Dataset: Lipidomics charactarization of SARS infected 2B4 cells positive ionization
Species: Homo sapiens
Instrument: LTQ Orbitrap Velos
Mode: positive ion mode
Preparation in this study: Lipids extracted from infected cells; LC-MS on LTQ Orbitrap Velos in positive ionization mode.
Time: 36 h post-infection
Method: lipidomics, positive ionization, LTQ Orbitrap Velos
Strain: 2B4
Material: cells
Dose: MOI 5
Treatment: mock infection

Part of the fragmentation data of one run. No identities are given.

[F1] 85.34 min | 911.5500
282.9885 23
509.5392 3
627.5765 6
629.4785 14
649.6683 5
650.5586 12
651.5360 100
669.6619 7
826.7102 3
893.5899 3

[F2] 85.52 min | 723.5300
231.1498 5
249.3058 12
270.2358 7
359.4331 5
360.3128 9
364.3037 12
365.3335 10
441.3165 6
577.6164 9
596.5174 13
597.4504 6
599.6254 100
600.4720 10
625.6315 36
664.4849 18
681.6195 5
705.5287 15
706.5253 8

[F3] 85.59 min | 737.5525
154.9429 12
211.0839 11
213.2722 8
263.2850 100
301.3091 14
473.3476 8
474.7308 9
475.4631 24
481.4398 8
519.5551 12
591.6823 17
592.8018 9
601.6143 19
613.8632 14
663.5914 20
677.6423 16
719.8011 72
720.5402 15

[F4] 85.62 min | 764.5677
183.8854 13
184.9357 15
378.2590 10
409.2585 10
493.4510 23
521.5806 19
524.5165 9
551.3840 6
579.8297 15
623.5562 100
629.0840 7
704.9565 14
705.6652 38
729.8636 7
734.5970 7
739.1044 7
746.4467 16
747.6000 15

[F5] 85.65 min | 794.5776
184.0011 91
457.2916 23
459.2618 28
464.2298 9
495.4684 14
509.5714 25
521.4891 28
523.4779 94
535.4689 19
537.6623 12
549.5966 63
551.6374 11
614.6428 10
653.6655 100
735.5990 56
776.6853 10
777.4918 25
794.5779 54

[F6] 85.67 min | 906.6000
286.9402 10
577.6273 10
579.6266 22
605.6246 87
606.7493 26
607.5693 59
633.6350 29
635.7719 12
646.5750 43
649.6009 9
747.6851 19
775.8486 12
782.5576 12
791.1068 9
817.6313 11
821.6280 100
888.8480 13
889.8461 17

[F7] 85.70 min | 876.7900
575.5172 5
577.5174 100
579.5358 3
603.5460 44
605.6517 8
859.8438 15

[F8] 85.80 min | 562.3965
164.1315 11
218.7840 16
235.2575 10
237.2701 11
255.3013 21
280.3305 22
283.2628 40
313.2365 10
404.4515 9
427.2454 13
477.0809 11
502.8036 21
530.5888 25
532.2235 25
542.0864 16
544.6967 100
545.4091 47
554.1237 9

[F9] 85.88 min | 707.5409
184.0366 100
185.0479 23
279.2956 5
293.0718 6
409.3611 3
422.4291 2
454.2062 3
465.5184 2
551.5878 4
581.4655 9
583.5543 11
592.3712 17
626.2756 3
633.2670 5
664.4393 5
689.5480 24
690.5799 13
698.5502 8

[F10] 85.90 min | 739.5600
154.9065 13
211.0271 14
247.2294 14
264.2799 8
265.2499 48
285.2981 18
303.2997 36
321.3555 10
401.2584 37
419.2878 19
457.3958 15
475.3553 37
476.3160 13
529.5151 6
598.6152 9
603.5698 100
604.6274 16
680.5065 12

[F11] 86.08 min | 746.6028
183.9906 100
185.0872 2
386.2798 4
433.4605 2
463.3055 3
605.5985 80
622.5910 2
700.2059 2
703.4726 30
704.5403 2
728.5939 5
729.6519 6

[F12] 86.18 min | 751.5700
277.2807 35
289.2457 17
361.2896 14
362.3648 27
364.3281 100
365.2610 87
385.7265 14
388.3692 43
390.3427 59
391.3451 57
393.2531 38
610.6948 14
627.6471 75
644.7906 13
708.5434 29
709.4734 26
733.5427 49
734.6385 13
